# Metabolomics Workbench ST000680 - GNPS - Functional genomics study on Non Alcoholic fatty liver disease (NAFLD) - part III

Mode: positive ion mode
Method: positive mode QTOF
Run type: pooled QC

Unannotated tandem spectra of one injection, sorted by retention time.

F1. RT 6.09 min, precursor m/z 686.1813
686.1841(999),
669.1538(34),
447.1018(19),
429.0891(136),
373.0823(49),
371.1018(447),
355.0693(688),
341.0190(45),
297.0829(100),
281.0511(227),
266.9992(75),
223.0626(110),
207.0337(54)

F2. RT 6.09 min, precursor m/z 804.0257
802.0004(27),
784.5772(524),
783.6082(140),
783.5789(999),
782.5687(818),
778.5535(36),
745.5482(26),
745.4705(38),
745.4573(41),
621.4880(72),
603.5286(32),
185.0758(112),
184.0747(572),
86.1016(24)

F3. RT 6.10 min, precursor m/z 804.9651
786.5805(75),
784.5660(194),
783.5939(75),
783.5631(142),
782.5797(86),
782.5534(77),
781.5375(61),
780.5909(75),
746.5172(115),
745.5071(185),
745.4763(622),
717.5871(142),
621.4850(999),
604.5466(63),
599.4896(66),
313.2773(63),
185.0755(82),
184.0742(581)

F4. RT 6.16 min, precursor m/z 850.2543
850.2516(999),
815.2138(206),
577.1286(35),
519.1378(45),
503.1045(75),
463.1291(13),
445.1206(240),
429.0892(188),
415.0358(20),
371.1014(370),
355.0706(471),
341.0179(129),
297.0823(43),
281.0508(122),
266.9995(52),
223.0632(40),
221.0832(17),
207.0322(12)

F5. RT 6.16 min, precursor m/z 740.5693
738.1943(45),
681.5074(150),
681.4789(43),
680.4983(26),
599.5464(24),
599.4983(999),
557.5237(119),
184.0710(360)

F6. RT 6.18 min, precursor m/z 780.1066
760.6258(23),
760.5759(440),
759.5728(999),
758.5678(610),
721.4766(163),
597.4805(129),
575.5201(32),
185.0770(46),
184.0732(448)

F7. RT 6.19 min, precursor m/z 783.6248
781.0740(128),
497.3430(29),
496.3396(24),
185.0753(424),
184.0726(999),
124.9997(70),
86.0976(28)

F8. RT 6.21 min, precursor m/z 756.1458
184.0719(999),
124.9999(23)

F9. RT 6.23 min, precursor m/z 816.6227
816.6172(236),
758.5723(999),
184.0730(112)

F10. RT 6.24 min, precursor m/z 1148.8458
1148.8431(456),
781.5583(516),
780.5529(999),
759.5718(394),
758.5704(886),
722.4900(22),
721.4852(71),
184.0725(78)

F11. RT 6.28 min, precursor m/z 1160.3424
1160.3444(999),
805.5589(56),
804.5846(114),
804.5447(209),
782.5566(223),
781.5709(171),
781.5370(63),
780.5576(734),
759.5519(54),
758.6381(33),
758.5992(33),
758.5693(192),
758.5432(138),
754.5807(76),
746.5692(56),
722.4661(32),
597.4891(38),
184.0766(37)

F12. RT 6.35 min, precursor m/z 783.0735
781.5585(44),
759.5735(23),
758.5791(28),
185.0742(20),
184.0721(999),
124.9994(37)

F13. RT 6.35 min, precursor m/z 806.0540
806.0656(155),
786.6258(74),
786.5988(300),
785.5910(999),
784.5822(583),
784.5504(42),
783.5986(46),
782.5821(29),
747.5712(204),
747.4995(623),
746.5009(83),
746.4700(71),
623.5006(562),
622.4836(74),
601.5170(137),
465.2279(63),
184.0714(577),
146.9807(76)

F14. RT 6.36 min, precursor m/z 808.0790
808.0780(34),
806.5632(61),
806.0126(49),
785.5873(40),
784.5930(49),
748.5024(60),
624.5048(56),
184.0727(999)

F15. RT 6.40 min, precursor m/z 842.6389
842.6398(233),
784.5845(999),
184.0723(110)

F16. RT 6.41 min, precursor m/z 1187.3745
1187.3575(470),
831.5610(30),
808.5859(60),
807.5671(67),
806.5657(999),
785.6069(23),
785.5822(43),
784.5812(723),
783.5698(25),
772.6019(27),
759.5733(20),
747.4949(59),
747.4700(33),
623.4937(55),
184.0693(67)

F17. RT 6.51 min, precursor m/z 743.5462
741.2057(44),
602.5229(486),
601.5212(55),
503.3351(36),
502.3287(22),
185.0759(191),
184.0729(999),
124.9993(29)

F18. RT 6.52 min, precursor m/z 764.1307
756.5548(39),
743.5649(26),
705.4895(224),
705.4592(34),
623.4968(23),
581.4921(23),
579.5345(999),
327.2901(21),
185.0797(25),
184.0720(29)

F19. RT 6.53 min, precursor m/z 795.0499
771.6221(36),
756.5432(60),
736.5871(257),
736.5481(83),
736.4695(59),
735.5137(71),
735.4886(268),
611.5145(165),
611.4955(42),
611.4817(43),
605.5517(86),
589.5183(148),
553.3488(62),
508.3733(69),
186.0774(129),
185.0766(216),
184.0719(999),
146.9841(94)

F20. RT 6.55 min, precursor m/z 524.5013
507.4535(37),
506.4960(999),
506.3667(29),
488.4811(57),
268.2729(32),
264.2720(21),
254.2475(41),
250.2502(212),
236.2347(370),
224.2322(23)

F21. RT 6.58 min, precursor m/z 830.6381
772.5820(999),
771.4937(68),
647.5055(58),
184.0726(124)

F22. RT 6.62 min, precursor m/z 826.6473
768.5891(999),
766.6240(32),
766.5676(30),
184.0728(185)

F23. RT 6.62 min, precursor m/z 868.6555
868.6508(283),
810.6019(999),
184.0724(103)

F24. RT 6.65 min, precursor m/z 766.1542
707.4850(28),
625.5175(999),
581.5441(38),
580.5372(71),
579.5349(26),
341.3067(29),
186.0781(26),
184.0729(275)

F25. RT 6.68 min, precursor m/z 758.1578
185.0765(37),
184.0734(999),
124.9998(26)

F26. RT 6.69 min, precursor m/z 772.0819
761.5870(383),
760.5859(393),
724.4976(48),
723.4914(54),
600.5053(30),
599.4991(33),
185.0755(144),
184.0722(999),
124.9986(35)

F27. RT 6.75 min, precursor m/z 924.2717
924.2718(999),
889.2355(174),
651.1440(15),
577.1285(11),
519.1389(36),
503.1086(39),
445.1206(192),
429.0889(266),
415.0365(16),
371.1018(301),
355.0706(316),
341.0184(110),
297.0820(26),
281.0506(73),
266.9983(40),
223.0641(24),
221.0841(13),
207.0301(10)

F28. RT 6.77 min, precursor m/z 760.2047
760.1981(416),
758.1616(36),
429.0888(52),
371.1019(216),
355.0686(195),
281.0499(49),
266.9950(27),
223.0619(34),
184.0734(999)

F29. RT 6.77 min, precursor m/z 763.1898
763.2001(999),
431.0877(42),
430.0837(53),
385.2682(74),
374.0983(151),
373.0999(187),
372.1023(156),
371.1009(92),
358.0686(96),
357.0707(136),
356.0754(191),
355.0694(161),
283.0548(42),
281.0466(47),
268.9962(42),
186.0770(74),
185.0768(203),
184.0728(661)

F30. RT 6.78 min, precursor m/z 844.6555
844.6439(322),
786.6025(999),
184.0721(106)

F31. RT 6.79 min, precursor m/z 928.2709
928.2751(999),
893.2813(59),
893.2351(196),
893.2168(59),
786.6138(55),
786.5808(55),
521.1530(60),
447.1113(104),
431.0778(109),
373.1058(181),
373.0834(89),
372.1031(82),
371.1085(63),
358.0663(81),
357.0697(201),
356.0684(99),
355.0650(62),
283.0506(66)

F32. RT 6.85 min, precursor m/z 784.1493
781.5432(21),
725.4696(24),
185.0733(75),
184.0721(999),
125.0002(32)

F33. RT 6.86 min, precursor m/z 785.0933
785.0884(34),
783.5741(78),
782.5775(36),
782.5522(37),
761.5871(31),
760.5708(30),
760.5447(24),
186.0812(26),
185.0764(132),
184.0722(999),
124.9992(23),
86.0971(23)

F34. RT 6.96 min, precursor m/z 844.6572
844.6450(356),
786.6027(999),
184.0730(125)

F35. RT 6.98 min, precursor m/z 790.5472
768.5926(288),
768.5485(94),
747.5331(67),
747.5039(299),
747.4767(114),
746.5995(382),
731.5111(77),
709.5275(91),
649.5218(999),
628.5913(118),
627.5344(179),
605.5565(92),
605.5341(102),
341.3084(73),
186.0773(217),
185.0765(201),
184.0726(608),
164.0073(106)

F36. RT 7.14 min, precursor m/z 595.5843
595.5864(999),
578.5264(101),
577.5443(134),
560.4698(66),
537.5283(49),
264.2791(102),
59.0648(114)

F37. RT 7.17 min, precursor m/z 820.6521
762.6024(999),
761.5385(68),
184.0728(315)

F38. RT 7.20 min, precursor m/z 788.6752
786.1004(135),
524.3702(51),
184.0729(999),
124.9999(72),
86.0979(28)

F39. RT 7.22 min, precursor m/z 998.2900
998.2894(999),
963.2504(203),
947.2195(13),
741.1971(12),
725.1675(12),
519.1380(46),
503.1067(124),
445.1206(210),
429.0892(237),
415.0364(20),
371.1021(307),
355.0705(283),
341.0182(100),
297.0815(22),
281.0512(100),
266.9985(37),
223.0625(22),
221.0837(17)

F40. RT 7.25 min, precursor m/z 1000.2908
1000.2897(999),
965.2538(140),
505.1057(34),
503.1060(28),
447.1194(45),
446.1223(34),
445.1182(60),
431.0859(54),
430.0900(42),
429.0887(74),
373.0980(60),
372.1026(48),
371.1010(108),
357.0680(51),
356.0713(45),
355.0703(103),
341.0174(37),
281.0517(37)

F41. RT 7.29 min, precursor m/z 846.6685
788.6176(999),
184.0728(170)

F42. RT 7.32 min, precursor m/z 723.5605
723.5571(941),
706.4631(20),
608.5654(57),
582.5426(999),
581.5756(22),
581.5436(202),
580.5350(228)

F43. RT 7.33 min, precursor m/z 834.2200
834.2224(999),
775.5815(56),
774.5842(74),
651.5923(25),
650.5922(70),
503.1128(11),
447.1047(18),
445.1194(191),
429.0863(163),
371.1016(334),
355.0710(286),
341.0197(96),
297.0826(23),
281.0523(75),
266.9998(43),
223.0643(35),
207.0315(12),
184.0738(8)

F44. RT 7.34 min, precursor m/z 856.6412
856.6448(999),
798.6388(195),
798.5394(7),
786.5889(6),
773.5400(6),
219.1715(9),
184.0728(100)

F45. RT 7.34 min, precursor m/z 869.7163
813.6259(182),
811.6670(999),
184.0725(190)

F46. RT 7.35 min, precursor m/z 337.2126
337.2138(505),
279.1105(20),
279.0822(20),
59.0627(999)

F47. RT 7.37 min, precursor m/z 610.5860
593.5716(77),
593.5118(244),
593.4763(77),
575.5958(76),
575.5615(142),
575.4940(999),
369.3618(61),
341.2919(44),
339.2962(102),
337.2710(115),
336.2560(72),
315.2849(56),
315.2744(63),
314.2714(110),
313.2763(279),
295.2661(54),
245.2088(74),
59.0630(161)

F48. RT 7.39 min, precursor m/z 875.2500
875.2451(999),
817.6813(69),
817.6367(116),
816.6852(86),
816.6474(109),
816.6230(95),
814.5992(26),
788.6379(97),
788.6069(59),
185.0731(25),
184.0732(290),
59.0638(60)

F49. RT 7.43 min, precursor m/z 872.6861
814.6337(999),
184.0722(119)

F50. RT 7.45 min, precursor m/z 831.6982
831.6966(999),
773.6539(363),
184.0730(240)

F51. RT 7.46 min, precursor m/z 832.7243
774.6550(999),
773.6452(84),
773.5342(208),
649.5226(99),
185.0767(92),
184.0727(598)

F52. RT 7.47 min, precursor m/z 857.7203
799.6657(999),
797.6400(27),
184.0737(140)

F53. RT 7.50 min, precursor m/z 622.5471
622.5424(439),
605.5532(32),
605.5142(91),
604.5895(42),
587.5015(999),
337.2745(101),
335.2628(36),
327.2797(25),
325.2815(148)

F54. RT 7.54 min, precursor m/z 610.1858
610.1837(999),
593.5149(15),
577.1251(25),
575.5014(150),
489.0533(21),
415.0379(40),
400.9855(50),
371.1026(19),
355.0706(496),
339.2881(44),
337.2742(35),
326.9653(19),
313.2715(47),
311.2569(39),
281.0511(107),
266.9989(89),
221.0841(87),
147.0643(21)

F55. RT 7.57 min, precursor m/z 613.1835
613.1828(999),
580.1304(33),
578.5106(85),
577.5103(125),
403.9864(31),
358.0712(118),
357.0670(130),
356.0715(117),
355.0662(48),
340.2831(36),
339.2818(31),
315.2900(34),
314.2772(47),
283.0412(36),
281.0522(29),
268.9942(32),
222.0849(35),
221.0836(31)

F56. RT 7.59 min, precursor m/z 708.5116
708.5134(999),
663.4550(642),
607.3914(313),
551.3292(217),
495.2655(147),
439.2004(31)

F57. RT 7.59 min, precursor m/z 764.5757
764.5718(999),
663.4532(232),
607.3885(62),
579.5317(36),
551.3264(32),
495.2627(23),
439.2047(7),
102.1275(157),
101.1072(10)

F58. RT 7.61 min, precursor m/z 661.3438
644.5363(999),
643.5275(89),
626.5223(734),
626.4904(105),
625.5069(75),
362.2789(194),
361.2726(182),
340.2938(871),
339.2880(873),
337.2784(141),
313.2672(124),
288.2420(125),
287.2398(220),
272.2552(66),
270.2303(97),
265.2465(98),
199.1468(64),
190.1734(62)

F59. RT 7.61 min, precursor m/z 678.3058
661.4576(999),
661.4354(105),
580.5370(492),
133.0911(94)

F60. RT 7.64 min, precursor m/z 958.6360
958.6487(45),
900.6914(29),
814.7014(21),
680.4799(248),
663.4514(999),
607.4088(33),
607.3859(144),
551.3210(48),
495.2585(38)
